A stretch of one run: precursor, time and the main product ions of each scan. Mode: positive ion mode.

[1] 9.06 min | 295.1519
peak_mz;relative abundance (%)
295.1486;100
281.0528;88
267.0004;69
293.1395;65
265.0178;59
283.0306;56
123.0408;40
191.0020;32
248.9862;32
249.9888;32
225.0424;29
235.1273;28
237.1068;24
125.0245;24
222.1224;21
123.0861;21
123.1071;21
293.1744;20
235.0943;19
142.9823;19
237.0697;19
268.0087;17

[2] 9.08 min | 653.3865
peak_mz;relative abundance (%)
653.3838;100
123.0403;13
181.0831;13
357.1559;12
179.0666;11
385.1755;10
125.0217;10
329.1493;10
149.0596;9
115.0768;9
137.0592;9
139.0766;9
295.1412;9
109.1049;9
293.1733;9
195.1023;8
101.0596;8
349.1965;8
221.1150;7
85.0257;7
312.2975;7
417.3709;7

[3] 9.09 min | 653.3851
peak_mz;relative abundance (%)
653.3870;100
239.0901;11
651.3094;9
137.0596;9
123.0416;8
197.0790;6
331.0994;6
345.1512;6
353.1931;6
329.1516;6
650.3953;6
179.0648;6
195.0977;5
97.0998;5
165.0952;5
213.9910;5
367.1664;5
323.1479;5
114.0664;4
221.1054;4
261.0869;4
113.0584;4

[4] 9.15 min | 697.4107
peak_mz;relative abundance (%)
697.4125;100
104.9988;10
255.1196;9
383.1767;9
399.2005;8
93.0688;7
123.0411;6
181.0842;6
125.1331;6
137.0566;6
369.1902;6
109.0998;6
141.0970;6
377.2599;6
97.0623;5
281.1502;5
271.1126;5
95.0832;5
695.3604;5
179.1100;5
359.1746;5
323.1403;5

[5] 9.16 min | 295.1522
peak_mz;relative abundance (%)
266.9978;100
295.1542;85
281.0542;78
293.1354;66
190.9985;57
293.1731;50
265.0226;39
181.0816;38
179.1069;38
283.0298;37
235.1339;35
205.1185;35
237.1093;33
279.1230;33
282.0452;33
177.0873;31
123.0415;29
123.0766;28
248.9854;27
249.9913;27
85.1026;27
266.0193;26

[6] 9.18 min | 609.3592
peak_mz;relative abundance (%)
609.3577;100
123.0396;16
607.2943;12
179.0676;9
359.1628;9
323.1465;7
271.1148;7
183.1006;7
97.0615;7
197.0819;6
139.0751;6
111.0806;6
279.1554;6
165.0519;6
322.1773;5
383.1877;5
195.0981;5
223.0948;5
149.0421;4
371.0913;4
381.1608;4
547.3354;4

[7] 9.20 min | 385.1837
peak_mz;relative abundance (%)
207.0340;100
255.1212;59
137.0570;57
225.0403;55
123.0406;48
223.0627;39
123.0803;38
383.1741;36
383.2063;35
299.0611;34
191.0019;32
181.0834;26
97.0638;22
265.0270;21
111.0820;21
281.0493;20
83.0838;18
383.4018;17
137.1351;17
265.1441;17
209.0138;17
367.2520;17

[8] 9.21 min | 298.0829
peak_mz;relative abundance (%)
265.0190;100
281.0515;73
283.0278;42
190.9999;37
267.0022;35
296.1181;34
248.9900;32
249.9875;29
165.0909;29
296.1534;26
124.0455;24
269.0009;22
109.0624;20
113.0595;20
279.2393;19
210.0146;17
109.1011;16
175.1059;16
239.1297;15
179.0034;15
116.1114;15
159.1205;15

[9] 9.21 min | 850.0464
peak_mz;relative abundance (%)
807.9969;100
245.9334;16
123.0401;16
809.0103;15
563.9691;12
236.9629;11
248.9189;11
675.9797;11
123.0824;11
212.9225;9
523.9523;8
228.9096;8
207.0594;7
221.1345;7
181.0822;6
846.6742;6
531.2411;6
164.9603;6
119.0846;6
299.9340;6
223.1010;6
229.9262;6

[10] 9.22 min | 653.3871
peak_mz;relative abundance (%)
653.3892;100
123.0800;14
209.0811;11
237.1048;8
330.1641;8
359.1753;8
123.0400;8
223.0967;8
113.0617;7
255.1242;7
177.0945;6
293.1356;6
99.0472;6
191.0648;6
197.0800;6
369.1629;6
325.1585;5
189.0116;5
283.2642;5
335.1819;5
271.1211;5
650.3052;5

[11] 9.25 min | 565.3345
peak_mz;relative abundance (%)
565.3347;100
310.3121;20
293.1407;11
123.0807;10
563.3135;10
123.0403;9
193.0875;8
145.0642;8
311.3091;7
267.1199;7
115.0749;6
112.0540;6
315.1349;6
403.1983;6
563.2678;6
343.1853;6
155.1066;6
281.2939;6
309.3241;6
109.0993;5
327.3358;5
563.4251;5

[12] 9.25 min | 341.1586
peak_mz;relative abundance (%)
341.1546;100
339.1390;52
151.1503;51
209.0788;40
195.0984;31
193.0849;29
137.0565;29
169.0883;27
303.1529;27
181.0836;26
171.1212;25
279.2306;23
178.0879;22
139.0730;21
189.1686;21
156.0096;20
123.0799;20
240.2401;20
121.0657;19
123.0406;19
249.1506;18
264.0810;18

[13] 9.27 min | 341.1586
peak_mz;relative abundance (%)
341.1564;100
123.0415;36
97.0640;31
339.2128;29
279.1179;23
95.0459;23
193.0867;22
339.1458;22
169.0843;21
113.0592;20
137.0571;20
137.0986;20
138.0615;20
157.0932;20
339.1294;20
175.0880;19
197.0769;18
97.0995;17
209.0767;17
205.0779;16
276.1990;16
102.0906;16

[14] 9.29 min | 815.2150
peak_mz;relative abundance (%)
355.0713;100
356.0707;36
299.0638;33
281.0503;32
239.0957;30
149.0457;30
221.0835;27
266.9991;24
285.0111;18
147.0672;16
326.9645;15
207.0322;15
357.0655;15
359.0272;15
429.0950;13
225.0427;12
248.9897;11
282.0531;10
265.0183;10
300.0610;10
167.0556;10
415.0354;9

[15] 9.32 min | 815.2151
peak_mz;relative abundance (%)
355.0712;100
299.0632;45
266.9998;42
239.0954;40
281.0512;35
356.0731;32
147.0671;30
221.0848;29
149.0451;27
357.0715;25
429.0860;19
225.0416;17
207.0336;16
415.0394;13
503.1114;13
430.0874;12
300.0623;12
285.0077;11
359.0284;11
165.0548;9
344.9707;9
265.0157;9

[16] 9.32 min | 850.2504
peak_mz;relative abundance (%)
807.9982;100
371.1038;44
355.0706;39
281.0488;29
299.0647;28
809.0015;26
266.9988;26
225.0426;23
285.0072;22
207.0322;18
223.0637;14
445.1197;14
675.9818;12
357.0666;11
123.0430;11
149.0458;11
245.9378;10
227.9297;10
543.9614;9
504.1135;8
372.1026;8
236.9565;8

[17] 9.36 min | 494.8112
peak_mz;relative abundance (%)
123.0399;100
381.8043;100
137.0565;97
115.0728;89
237.1113;86
172.8643;74
363.7903;72
493.2779;71
493.2406;62
190.8732;59
253.1035;59
197.0778;59
489.7997;58
408.7856;57
493.3044;55
97.0646;53
99.0452;50
433.3258;49
181.0805;44
127.0731;44
101.0592;42
153.0482;40

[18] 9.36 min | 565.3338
peak_mz;relative abundance (%)
565.3336;100
282.2809;12
123.0403;11
563.2678;10
239.1254;8
97.0642;8
109.0999;8
563.3864;8
165.0855;8
311.3165;7
109.0674;7
310.3119;7
123.0824;6
271.1164;6
298.3486;6
563.3430;6
97.1013;6
211.0894;6
237.1508;6
119.0856;5
531.2710;5
285.2994;5

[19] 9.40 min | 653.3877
peak_mz;relative abundance (%)
653.3855;100
123.0413;11
651.3163;9
135.0775;7
329.1552;6
651.3527;6
97.0618;6
293.1363;5
323.1416;5
251.1364;5
99.0457;5
119.0776;5
219.0097;5
307.1532;4
341.1591;4
275.1859;4
579.2880;4
111.0095;4
271.1519;4
467.3107;4
633.6072;4
288.1320;4

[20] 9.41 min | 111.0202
peak_mz;relative abundance (%)
88.0040;100
78.9981;79
97.0095;77
89.0017;26
100.0129;22
98.0030;21
83.9960;20
93.0020;16
106.0167;15
79.9957;15
101.0120;7
94.0013;7
98.9614;5
81.0372;4
98.9976;3
91.0066;3
99.9352;3
84.9930;2
79.9809;2

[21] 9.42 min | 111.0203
peak_mz;relative abundance (%)
88.0042;100
78.9995;61
97.0093;48
106.0142;30
98.0015;27
83.9967;17
100.0144;15
79.9964;12
91.0111;11
93.0024;10
84.9943;9
109.0195;6
98.9992;5
84.9447;5
93.0716;4
100.9534;3
87.0058;3
101.0112;3
107.0010;2
100.9138;2
91.0554;2
89.0003;2

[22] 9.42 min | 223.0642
peak_mz;relative abundance (%)
207.0329;100
223.0630;78
191.0009;61
209.0132;35
192.0047;16
162.9692;15
117.9804;12
118.9965;12
210.0282;10
182.9635;10
141.9346;9
210.0088;8
115.0009;8
208.0371;8
206.9952;7
151.0303;7
121.0002;7
133.0615;6
168.9971;6
177.1327;6
126.9633;6
127.1126;6

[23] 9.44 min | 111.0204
peak_mz;relative abundance (%)
88.0040;100
97.0090;100
78.9986;56
98.0031;50
106.0149;29
100.0147;23
89.0022;21
83.9969;20
101.0113;15
91.0081;10
98.9945;10
79.9960;6
92.0073;5
84.9974;5
104.0764;4
93.0025;4
109.0200;3
107.0114;2

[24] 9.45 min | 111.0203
peak_mz;relative abundance (%)
88.0041;100
97.0093;66
78.9991;39
98.0020;26
79.9969;14
98.9966;11
106.0144;10
109.0193;10
89.0011;9
100.0132;9
93.0005;6
83.9966;5
93.9989;4
105.9934;4
111.0197;4
90.9995;2
89.9990;2
91.0327;2
91.9935;2
87.0013;2

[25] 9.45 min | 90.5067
peak_mz;relative abundance (%)
78.9988;100
88.0050;76
83.9976;25
89.0004;14

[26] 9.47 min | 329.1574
peak_mz;relative abundance (%)
329.1605;100
123.0406;17
263.8927;17
197.0768;17
183.0614;16
255.1211;15
327.1735;14
245.8795;12
123.0798;12
267.1220;11
327.1420;10
99.0815;10
99.0439;10
181.0844;9
116.0742;9
147.1152;9
109.1008;9
179.1075;8
241.0672;8
253.1032;8
97.0660;8
113.0610;8

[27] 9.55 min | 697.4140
peak_mz;relative abundance (%)
697.4122;100
105.0020;11
123.0405;9
695.3725;7
343.1814;7
255.1227;6
123.0794;6
197.0826;6
235.1259;6
137.0968;5
399.1962;5
379.1682;5
144.9886;5
425.2680;5
694.6430;5
695.4717;5
167.9859;5
129.0815;5
140.0467;5
385.1896;5
387.1909;5
391.2577;4

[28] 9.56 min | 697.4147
peak_mz;relative abundance (%)
697.4130;100
97.0635;10
123.0427;7
165.0948;6
295.1551;6
445.2926;6
443.2571;6
123.0801;6
351.1464;6
197.0794;5
83.0860;5
181.0845;5
79.0536;5
337.1640;5
386.1872;5
403.1968;5
695.3158;5
256.1214;5
179.9946;5
335.1805;5
140.9946;5
151.0751;5

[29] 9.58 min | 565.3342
peak_mz;relative abundance (%)
565.3345;100
123.0415;12
563.2599;12
97.0634;10
282.2913;10
310.3094;9
563.3212;9
562.3897;8
99.0435;7
123.0779;7
197.0809;6
563.3757;6
283.2778;6
195.0977;6
141.0909;5
279.2333;5
307.1200;5
297.1368;5
293.1536;5
181.0857;5
151.1483;5
139.1461;5

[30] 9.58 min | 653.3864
peak_mz;relative abundance (%)
653.3846;100
123.0797;19
123.0412;16
651.3781;11
97.0657;9
311.2918;9
195.0997;9
341.1578;8
149.0981;7
163.1085;7
95.0468;7
606.6195;7
137.0591;7
381.1973;7
651.3301;7
193.0052;6
109.1034;6
329.1579;6
197.0857;6
607.3837;6
197.1180;6
209.0739;5

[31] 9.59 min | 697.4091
peak_mz;relative abundance (%)
697.4116;100
123.0408;13
95.0855;9
123.0852;9
395.1917;9
197.0781;9
207.0966;8
97.0666;8
183.0999;8
323.1548;8
169.0868;7
195.0650;7
211.0952;7
397.1883;7
123.0101;7
347.2619;7
221.1156;6
694.4029;6
341.1519;6
223.0915;6
248.0149;6
383.1823;6

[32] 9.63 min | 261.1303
peak_mz;relative abundance (%)
261.1313;100
113.0610;7
219.0630;7
245.0742;6
230.8631;6
85.0612;5
119.9502;5
124.0473;5
184.9843;5
259.1367;5
214.8819;5
202.9835;5
146.0548;5
183.1037;5
220.8846;5
151.0259;4
156.0335;4
163.1279;4
182.0867;4
89.0177;4
155.1055;4
219.0027;4

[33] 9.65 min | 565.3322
peak_mz;relative abundance (%)
565.3312;100
310.3091;10
282.2823;10
323.1486;9
99.0415;9
123.0791;9
237.1097;8
124.0856;8
155.1075;8
153.0519;7
183.0651;7
309.1284;7
267.1289;7
563.2831;7
123.0426;7
165.0915;7
563.3616;6
195.0958;6
270.1242;6
111.1184;6
393.2658;6
115.0744;6

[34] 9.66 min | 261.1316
peak_mz;relative abundance (%)
261.1344;100
111.0459;11
113.0608;9
202.8718;9
201.0544;9
205.2001;9
125.0952;9
123.0436;8
198.9990;7
193.0683;7
123.0796;7
177.0517;6
144.9691;6
167.9881;6
175.0124;6
190.9907;5
145.9911;5
197.1472;5
220.8603;5
237.9805;5
223.0696;4
162.9788;4

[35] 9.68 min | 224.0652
peak_mz;relative abundance (%)
207.0317;100
191.0012;45
209.0142;24
208.0305;23
209.0285;23
143.9604;15
210.0171;14
127.9732;12
191.9980;11
164.9872;11
163.1120;8
100.9405;7
149.1311;6
179.9805;6
180.0178;6
117.9754;6
224.0638;6
167.1424;6
178.0075;6
178.9844;6
166.0936;6
137.9613;6

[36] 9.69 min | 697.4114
peak_mz;relative abundance (%)
697.4111;100
123.0811;14
193.0790;9
97.0659;9
104.9994;9
123.0402;8
211.0990;8
271.1159;8
345.1469;8
107.0864;7
197.0837;7
369.1919;7
379.1838;6
177.0899;6
187.9982;6
694.3990;6
307.1501;6
329.1519;5
403.1960;5
343.1723;5
359.1668;5
140.0750;5

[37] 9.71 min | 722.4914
peak_mz;relative abundance (%)
663.4542;100
495.2681;47
439.2031;44
685.4393;34
664.4608;30
607.3909;29
496.2681;20
327.0757;19
251.0460;18
123.0807;15
353.1623;14
123.0417;14
183.0621;14
665.4649;13
97.0645;13
387.2031;12
186.9833;11
295.1494;11
399.1612;11
383.1419;11
189.9823;10
361.1944;10

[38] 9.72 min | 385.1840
peak_mz;relative abundance (%)
385.1877;100
255.1218;67
137.0564;56
383.2003;55
123.0387;46
383.1683;46
225.0455;43
223.0663;41
237.1107;41
179.1058;38
183.0618;36
97.0645;32
149.0450;32
209.0108;32
207.0376;29
191.0030;28
281.0542;27
181.0808;27
383.4065;27
197.0781;25
195.1025;23
195.1370;22

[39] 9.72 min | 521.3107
peak_mz;relative abundance (%)
521.3086;100
95.0840;10
123.0834;10
97.1010;8
265.0274;7
278.1038;7
161.9811;7
519.2801;7
123.0393;6
97.0656;6
107.0867;6
113.0614;6
237.1149;5
189.9777;5
292.0226;5
271.1147;5
115.0741;5
153.0901;5
401.2552;5
96.0931;4
99.0424;4
167.1059;4

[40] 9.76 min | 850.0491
peak_mz;relative abundance (%)
808.0012;100
808.9939;21
675.9655;14
245.9359;13
850.0435;12
228.9096;9
123.0396;8
227.9275;7
543.9663;7
359.9445;7
215.0217;6
255.1177;6
471.2289;6
97.0643;6
635.9731;6
847.4037;6
246.9162;6
320.9171;6
101.0590;5
269.1413;5
175.0003;5
167.9425;5

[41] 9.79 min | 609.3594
peak_mz;relative abundance (%)
609.3641;100
183.0650;11
97.0666;11
123.0427;9
111.0809;8
607.3605;7
81.0707;6
607.2911;6
99.0477;6
123.0811;6
125.0925;6
237.1111;6
153.1299;5
371.1756;5
111.0433;5
211.0938;5
109.0988;5
110.0727;5
170.0522;5
193.0839;4
277.1369;4
113.0619;4

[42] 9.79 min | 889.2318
peak_mz;relative abundance (%)
221.0855;100
239.0922;94
356.0775;88
281.0500;83
429.0863;71
147.0668;67
207.0323;63
355.0756;63
299.0647;49
359.0269;45
250.9681;41
887.4514;30
209.0115;29
123.0429;29
168.9512;27
109.1042;27
401.0827;26
225.0401;26
211.0934;25
413.2169;24
149.0447;24
285.0170;24

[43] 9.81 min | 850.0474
peak_mz;relative abundance (%)
807.9991;100
227.9278;17
245.9351;15
675.9818;12
809.0066;11
299.9255;8
523.9514;8
655.9787;8
97.0638;7
189.9778;7
297.9355;6
228.9076;6
236.9586;6
123.0439;6
431.9453;6
319.9334;5
850.0379;5
473.2469;5
543.9448;5
211.1020;5
269.1365;4
477.7386;4

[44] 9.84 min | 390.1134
peak_mz;relative abundance (%)
223.0631;100
225.0439;75
207.0345;54
191.0011;32
224.0644;31
299.0604;25
226.0411;19
209.0156;19
300.0622;14
281.0527;13
266.9997;13
149.0447;13
149.0248;12
208.0319;12
167.0565;11
297.0908;11
265.0204;11
123.0773;10
107.0859;10
113.0568;9
111.0820;9
167.0437;8

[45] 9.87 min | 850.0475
peak_mz;relative abundance (%)
807.9990;100
809.0037;20
850.0414;12
228.9079;10
675.9866;8
246.9221;7
227.9274;7
123.0413;7
248.9148;6
97.0642;6
655.9658;5
229.9206;4
137.0943;4
211.1037;4
216.9514;4
155.0019;4
304.9239;4
123.1176;4
123.0807;3
243.9380;3
111.1181;3
381.1959;3

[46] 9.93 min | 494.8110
peak_mz;relative abundance (%)
381.7961;100
274.7978;59
363.7853;57
123.0788;56
489.8137;53
397.7921;52
215.7873;48
426.7930;48
471.7929;47
123.0427;47
97.0646;45
493.2976;44
233.8585;42
218.8642;37
424.8101;36
172.8656;34
493.2314;34
95.0862;33
113.0590;33
207.1006;31
265.7905;30
453.7884;30

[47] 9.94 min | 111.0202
peak_mz;relative abundance (%)
88.0031;100
97.0098;85
78.9996;38
98.0036;25
83.9979;17
106.0146;16
93.0010;14
79.9950;13
89.0037;11
109.0191;10
100.0127;9
98.9972;7
99.9963;6
91.0085;4
94.0013;4
77.9944;4
103.9391;4
81.0573;4
98.9617;3
77.9567;3
96.9575;3
101.0101;3

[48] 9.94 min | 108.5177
peak_mz;relative abundance (%)
78.9984;100
98.5117;89
86.0062;71
99.5115;27

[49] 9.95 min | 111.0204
peak_mz;relative abundance (%)
88.0041;100
97.0094;92
78.9985;62
79.9965;47
84.9944;29
98.0010;27
106.0145;27
83.9969;25
89.0015;24
98.9964;16
77.9981;11
83.0632;10
92.0026;9
76.0819;8
85.9748;8
100.0089;8
93.0050;8
98.9601;8
105.0111;8
111.0180;7
101.0085;7
107.0129;6

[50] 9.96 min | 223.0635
peak_mz;relative abundance (%)
191.0020;100
207.0321;92
223.0650;79
209.0125;48
208.0345;27
149.0977;19
153.9602;19
196.9734;18
182.9585;18
200.9795;18
114.9592;16
163.9683;13
147.0322;12
137.1010;12
152.9615;12
165.9801;11
192.0000;11
161.1304;10
141.9383;10
138.9721;9
117.9379;9
180.9793;9

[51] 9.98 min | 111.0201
peak_mz;relative abundance (%)
88.0042;100
78.9993;65
97.0093;64
83.9972;40
106.0145;24
89.0021;24
98.0013;17
100.0136;16
98.9624;10
109.0190;10
98.9983;10
107.0124;9
79.9964;8
91.9897;4
80.9946;4
83.9350;4
84.9940;4
111.0229;4
97.0923;4
82.0639;4
93.9980;4
100.9585;3

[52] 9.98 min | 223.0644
peak_mz;relative abundance (%)
207.0347;100
191.0018;56
223.0624;52
209.0123;50
192.9991;21
164.9885;21
182.9609;18
125.0206;16
206.9934;16
178.9652;15
113.0581;14
174.9974;14
192.0017;13
141.9396;12
96.9364;11
165.9890;11
179.1372;10
169.9606;10
137.0926;10
194.0014;9
208.0311;9
95.0484;9

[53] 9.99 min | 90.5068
peak_mz;relative abundance (%)
88.0046;100
78.9987;18
89.0010;7
84.9438;7
79.9960;6
86.9410;5
85.0087;4

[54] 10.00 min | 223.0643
peak_mz;relative abundance (%)
207.0330;100
223.0657;88
200.9729;59
191.0034;51
182.9633;48
209.0130;43
141.9354;29
96.9385;14
208.0399;13
210.0193;13
182.0526;12
177.9552;10
169.9545;10
170.9526;10
178.9632;10
123.0839;9
137.9660;9
183.1028;8
160.9536;8
171.0726;7
91.9991;7
132.9975;7

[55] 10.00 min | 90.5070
peak_mz;relative abundance (%)
88.0032;100
89.0015;62
78.9986;48
83.9960;30
84.9952;28

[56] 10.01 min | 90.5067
peak_mz;relative abundance (%)
88.0040;100
78.9987;32
89.0025;24
79.9959;6
83.9912;6
84.9946;3

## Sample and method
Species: Eggerthella lenta
MS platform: maXis
Preparation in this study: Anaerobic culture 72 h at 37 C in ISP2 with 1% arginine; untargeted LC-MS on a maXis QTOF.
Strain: A2
Time: 72 h
Method: maXis
Medium: ISP2 with 1% arginine
Setting: anaerobic, 37 C
Data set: UCSF E lenta cultures of 30 isolates
